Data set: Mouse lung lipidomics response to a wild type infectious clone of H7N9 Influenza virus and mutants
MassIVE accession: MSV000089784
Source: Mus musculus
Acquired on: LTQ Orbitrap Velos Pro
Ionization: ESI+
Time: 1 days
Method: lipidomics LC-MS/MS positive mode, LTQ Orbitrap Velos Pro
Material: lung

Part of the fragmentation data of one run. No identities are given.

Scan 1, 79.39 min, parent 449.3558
strong (>30%): 431.321 309.196 291.126 290.160 289.245 142.057 141.070 85.035
medium (5-30%): 433.034 432.286 413.420 405.332 391.316 389.303 308.191 307.189 143.115 99.047
weak (<5%): 421.495 403.404 375.408 361.364 333.318 319.284 288.361 151.069 150.105 149.038

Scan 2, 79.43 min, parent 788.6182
strong (>30%): 184.004
medium (5-30%): 771.723 770.771 769.995 728.649 647.693 603.544 184.886
weak (<5%): 745.714 744.811 730.586 714.748

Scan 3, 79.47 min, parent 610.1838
strong (>30%): 355.070
medium (5-30%): 418.995 415.037 400.985 299.062 285.010 283.264 281.051 266.999 239.095 221.084 149.045
weak (<5%): 344.977 225.043 167.056 100.112

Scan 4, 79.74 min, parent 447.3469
strong (>30%): 307.083 289.049 141.039
medium (5-30%): 99.068 85.056
weak (<5%): 149.004

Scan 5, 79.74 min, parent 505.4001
strong (>30%): 487.404 447.162
medium (5-30%): 496.846 488.411 486.431 471.328 469.484 463.452 460.310 459.355 445.202 443.081 431.361 429.089 423.049 421.291 417.264 406.224 375.295 365.387 357.279 337.339 299.160 276.040 268.007 253.214 179.037 123.017

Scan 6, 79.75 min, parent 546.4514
strong (>30%): 447.357
medium (5-30%): 529.467 528.520 446.690
weak (<5%): 488.320 486.393 448.083

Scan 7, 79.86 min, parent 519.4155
strong (>30%): 501.416
medium (5-30%): 503.254 502.351 500.602 484.389 483.486 475.501 474.434 473.523 461.364 459.161 445.319 443.291 431.435 420.476 417.301 313.208 280.985 255.089 195.080
weak (<5%): 476.732 456.360 427.295 407.372 387.350 361.177 221.103 181.139

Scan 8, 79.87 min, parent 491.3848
strong (>30%): 473.412
medium (5-30%): 482.912 474.381 455.248 446.419 445.417 435.297 433.358 431.337 417.226 403.325 392.256 195.069
weak (<5%): 475.370 472.552 463.503 450.006 449.308 447.341 432.362 391.185 379.306 375.368 349.076 347.372 333.172 151.138 123.037

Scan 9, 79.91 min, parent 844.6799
strong (>30%): 826.784 183.989
weak (<5%): 827.858 786.537 784.648 770.757 703.740 659.734 580.525 573.546 185.022

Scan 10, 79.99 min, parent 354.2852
strong (>30%): 175.023 103.051
medium (5-30%): 337.215 336.361

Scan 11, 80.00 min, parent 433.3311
strong (>30%): 322.928 320.898 289.115 275.068 141.064 127.096
medium (5-30%): 416.284 415.316 321.670 318.899 307.163 293.155 148.965 99.094 85.097
weak (<5%): 397.235 375.116 373.304 345.266 323.980 210.906 208.910

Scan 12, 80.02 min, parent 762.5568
strong (>30%): 184.073 100.112
medium (5-30%): 607.392 551.328 495.266
weak (<5%): 663.454 185.077 125.000

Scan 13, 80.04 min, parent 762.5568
strong (>30%): 663.484
medium (5-30%): 744.782 607.451 184.010
weak (<5%): 745.762 744.141

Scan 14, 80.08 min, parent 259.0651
strong (>30%): 241.157 217.013
medium (5-30%): 242.180 227.145 224.211 214.061 213.087 201.168 199.194 185.196 174.108 163.170 151.033 147.051 135.124 117.144
weak (<5%): 239.864 230.273 225.219 218.005 203.128 165.121 145.120 137.127 131.090 128.951 125.099 123.096

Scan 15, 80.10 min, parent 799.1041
strong (>30%): 429.066 184.073
medium (5-30%): 739.555 593.594 427.060 314.923 239.125 185.076 146.982 100.112
weak (<5%): 705.806 637.925 583.828 561.552 471.472 461.783 255.120 244.870 189.943 163.839 159.156 133.846 123.080

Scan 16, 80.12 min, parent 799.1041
strong (>30%): 781.738 780.661 740.657 739.626
medium (5-30%): 782.709 766.679 763.294 756.517 755.574 753.822 741.494 738.747 725.630 711.820 710.759 699.742 669.489 657.683 651.448 605.139 552.582 547.253 525.600 473.161 429.088 411.154 393.291 183.964

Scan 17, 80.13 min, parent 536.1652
strong (>30%): 415.037 299.062 281.052 149.045
medium (5-30%): 417.857 359.029 344.977 341.019 326.966 239.095 223.064 221.084 167.056 100.112
weak (<5%): 476.872 355.072 225.043 147.066

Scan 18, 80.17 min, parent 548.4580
strong (>30%): 531.368 530.348 449.343
medium (5-30%): 540.122 513.370 512.558 505.334 503.404 490.484 489.378 488.329 485.301 475.441 474.325 461.277 460.273 448.274 436.298 418.312 416.991 403.220 341.315 306.125 305.192 269.253 123.023
weak (<5%): 491.521 463.233

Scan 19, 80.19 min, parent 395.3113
strong (>30%): 377.318
medium (5-30%): 378.357 359.378 349.323 337.336 335.235 333.353 317.316 307.276 293.266 235.230 207.115 193.148 179.109 165.121 151.179 137.148 109.045
weak (<5%): 353.340 351.411 321.331 267.202 265.232 263.317 239.290 221.166 211.218 139.160

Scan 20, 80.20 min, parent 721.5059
strong (>30%): 184.073
medium (5-30%): 185.076 123.042 100.112
weak (<5%): 646.144 626.965 577.893 518.651 477.240 451.283 325.810 317.851 293.303 186.054 185.872 181.083 143.055 136.069 109.102 107.931

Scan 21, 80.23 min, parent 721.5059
strong (>30%): 703.585 661.484 183.957
medium (5-30%): 704.537 702.711 686.535 685.671 676.872 663.486 647.536 645.565 633.524 623.607 622.512 605.432 603.549 595.193 591.427 589.564 575.386 533.423 531.314 517.273 505.375 498.993 491.395 485.255 459.434

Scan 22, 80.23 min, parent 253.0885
strong (>30%): 168.984 108.927
medium (5-30%): 211.031 195.036 132.963 126.937 116.968
weak (<5%): 235.168 217.159 195.101 193.002 179.068 150.974 149.133 123.080 109.102 100.112

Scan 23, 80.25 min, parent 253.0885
strong (>30%): 235.169 211.021
medium (5-30%): 217.129 207.224 195.023 193.074 169.019
weak (<5%): 236.186 212.141 197.215 179.193 175.156 151.200 141.176 137.108 123.116

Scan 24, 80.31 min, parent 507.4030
strong (>30%): 507.403 489.447 462.346 449.750
medium (5-30%): 490.306 488.749 471.436 461.411 448.424 447.248 419.340
weak (<5%): 498.743 479.512 472.340 463.511 445.446 444.346 431.296 429.339 403.452 391.389 390.388 377.295 349.376 347.289 335.210 307.197 279.140

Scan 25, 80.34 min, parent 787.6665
strong (>30%): 769.715 183.981
medium (5-30%): 770.769 768.954 729.684 727.630
weak (<5%): 751.750 745.747 728.715 713.687 710.466 693.342 685.752 657.500 615.548 395.259 393.272 392.252 185.161

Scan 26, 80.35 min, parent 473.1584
strong (>30%): 237.083 195.036
medium (5-30%): 417.220 361.158 116.968 103.076
weak (<5%): 399.198 341.155 325.164 305.093 296.940 255.120 209.078 197.080 167.153 123.080 123.041 104.080 100.113

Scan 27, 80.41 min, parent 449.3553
strong (>30%): 431.358 309.188 291.152 290.145 289.259 142.082 141.063 85.119
medium (5-30%): 433.235 432.375 413.384 407.254 391.268 389.351 361.359 308.171 307.129 288.213 151.086 149.087 143.104 100.110 99.098 86.093
weak (<5%): 430.431 387.423 347.222 101.052

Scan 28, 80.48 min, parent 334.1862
strong (>30%): 317.216 316.173 171.035 101.033
medium (5-30%): 306.337 299.147 298.213 292.270 289.048 277.130 274.100 271.167 267.205 260.154 257.143 225.127 169.130 167.094 156.921 149.058 141.050 123.157 115.070 113.126 111.111 109.110 99.122 97.095

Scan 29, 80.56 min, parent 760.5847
strong (>30%): 183.974
medium (5-30%): 743.532 742.594 619.608 505.078 504.075 503.047 431.100 282.989 281.954 280.951
weak (<5%): 724.604 702.563 701.767 700.811 606.658 506.175 496.341 430.146 429.092 343.107 342.017 341.045 184.968

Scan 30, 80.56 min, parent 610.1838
strong (>30%): 355.070 285.010 221.084
medium (5-30%): 418.995 415.037 400.985 344.976 299.062 283.263 281.051 266.999 239.095 149.045 100.112
weak (<5%): 225.043 167.055 147.066

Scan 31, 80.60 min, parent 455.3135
strong (>30%): 438.357 437.293 395.286
medium (5-30%): 420.385 419.357 413.165 411.347 410.430 399.150 397.420 393.245 381.302 377.414 365.326 355.936 329.218 325.179 323.244 315.209 295.081 283.145 269.034 267.159 265.162 223.152 209.155 185.035 177.041

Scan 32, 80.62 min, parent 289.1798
strong (>30%): 271.205 229.051 106.105
medium (5-30%): 272.176 261.204 247.149 246.107 243.274 233.199 231.168 230.084 228.141 227.287 219.235 189.135 179.206 177.154 107.098
weak (<5%): 215.091 205.255 193.216 191.117 165.145 152.076 149.124 121.150 109.136 88.113

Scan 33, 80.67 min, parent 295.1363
strong (>30%): 277.198 237.111
medium (5-30%): 278.210 259.268 253.280 249.241 238.207 235.113 165.123 149.154 137.117 123.106
weak (<5%): 276.236 267.266 263.279 251.168 231.251 219.190 211.169 207.193 205.077 195.069 193.141 183.087 181.188 141.188 113.084 109.109

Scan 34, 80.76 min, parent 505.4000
strong (>30%): 487.542
medium (5-30%): 488.423 486.763 470.385 469.479 459.453 447.004 445.404 431.352 417.331 415.472 393.354 391.320 378.322 373.182 335.233 296.185 269.251 259.304
weak (<5%): 489.218 448.407 421.160 406.283 363.382 359.282 309.322 283.116 277.291

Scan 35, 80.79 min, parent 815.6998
strong (>30%): 184.033
medium (5-30%): 797.790
weak (<5%): 184.779

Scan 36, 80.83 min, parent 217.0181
strong (>30%): 199.094 176.018 175.096 173.033 158.034 156.979 155.122
medium (5-30%): 200.156 189.128 187.056 185.086 161.151 159.056 129.066
weak (<5%): 203.140 167.125 161.971 145.115 139.085 121.099 117.108 115.083 110.005

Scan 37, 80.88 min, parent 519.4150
strong (>30%): 501.356
medium (5-30%): 510.909 503.192 502.363 484.432 483.485 474.463 473.256 461.275 459.368 445.221 443.370 431.348 420.338 403.291 387.323 327.220 313.284 281.099 255.094 239.140
weak (<5%): 475.505 460.411 419.470 417.344 373.117 253.162 181.144

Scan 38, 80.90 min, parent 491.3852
strong (>30%): 473.392
medium (5-30%): 482.963 474.308 472.533 455.449 449.947 445.473 435.214 433.387 431.365 429.392 417.340 403.249 392.431 391.477 361.258 333.212
weak (<5%): 475.006 449.233 446.303 407.346 400.329 379.241 377.312 375.386 329.192 237.142 193.043

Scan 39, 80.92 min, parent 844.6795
strong (>30%): 183.982
medium (5-30%): 827.843 826.776 784.721 659.679 573.604 184.996
weak (<5%): 826.098 808.634 786.695 785.691 759.748 703.588 696.292 656.418 393.090

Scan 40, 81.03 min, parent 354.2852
strong (>30%): 175.056 103.070
medium (5-30%): 337.237

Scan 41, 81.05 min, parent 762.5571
strong (>30%): 184.073 100.112
medium (5-30%): 607.391 551.328 495.266
weak (<5%): 663.455 185.077 125.000

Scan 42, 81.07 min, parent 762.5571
strong (>30%): 663.438
medium (5-30%): 745.667 744.554 607.336 183.948
weak (<5%): 702.630 664.332

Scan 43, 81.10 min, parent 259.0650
strong (>30%): 242.144 241.118 217.096 199.167
medium (5-30%): 243.099 231.133 227.265 224.184 217.954 216.125 215.274 213.156 203.124 201.180 198.159 195.227 189.111 185.186 175.078 165.091 163.019 161.079 157.044 149.171 143.138 135.114 111.061
weak (<5%): 171.085

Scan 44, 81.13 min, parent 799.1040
strong (>30%): 184.074
medium (5-30%): 739.569 709.770 593.593 429.067 427.068 314.922 185.077 146.981 100.112
weak (<5%): 610.861 463.484 366.317 260.848 223.096 97.911

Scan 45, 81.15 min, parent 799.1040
strong (>30%): 781.783 780.783 740.705 739.682
medium (5-30%): 782.860 763.720 762.712 756.691 755.598 754.871 741.669 738.690 737.065 725.575 723.609 714.048 710.610 658.737 657.727 617.227 604.938 547.475 525.552 497.447 495.287 429.202 411.232 184.139

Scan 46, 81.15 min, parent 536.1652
strong (>30%): 415.037 299.062 281.052 149.045
medium (5-30%): 417.857 359.029 344.977 341.018 326.966 239.095 223.064 221.084 167.055 147.066 100.112
weak (<5%): 476.872 355.070 225.043

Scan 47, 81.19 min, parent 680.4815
strong (>30%): 663.583 662.498 624.515
medium (5-30%): 661.707 645.553 644.914 627.029 623.474 622.430 620.448 607.446 606.210 487.098
weak (<5%): 635.594 633.261 621.398 608.430 604.622 603.401 585.328 581.026 568.376 552.539 549.383 545.364 533.220 449.117 383.289

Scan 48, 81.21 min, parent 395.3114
strong (>30%): 377.281
medium (5-30%): 378.379 359.287 349.296 337.256 335.222 321.364 307.292 293.253 233.275 193.191 191.164 165.138 151.085 137.131 125.131 123.115 109.112
weak (<5%): 350.866 318.995 296.252 291.228 263.129 235.159 209.180 207.229 179.115 153.080

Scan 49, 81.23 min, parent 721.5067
strong (>30%): 184.073
medium (5-30%): 185.076 100.112
weak (<5%): 686.191 655.008 503.664 449.400 398.110 250.755 181.083

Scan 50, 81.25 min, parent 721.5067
strong (>30%): 703.615 661.383
medium (5-30%): 702.749 685.555 679.568 676.624 675.642 663.423 649.508 645.516 635.613 633.371 605.387 597.601 591.323 577.491 517.336 501.367 485.340 477.316 475.285 461.068 459.240 455.421 451.173 407.224 363.372 184.055

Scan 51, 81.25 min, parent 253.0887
strong (>30%): 168.984 108.927
medium (5-30%): 211.031 195.036 150.974 132.963 126.937 116.968 100.112
weak (<5%): 235.167 217.158 211.154 195.101 193.159 179.068 177.127 149.133 123.117 123.081 121.102 109.101 95.086
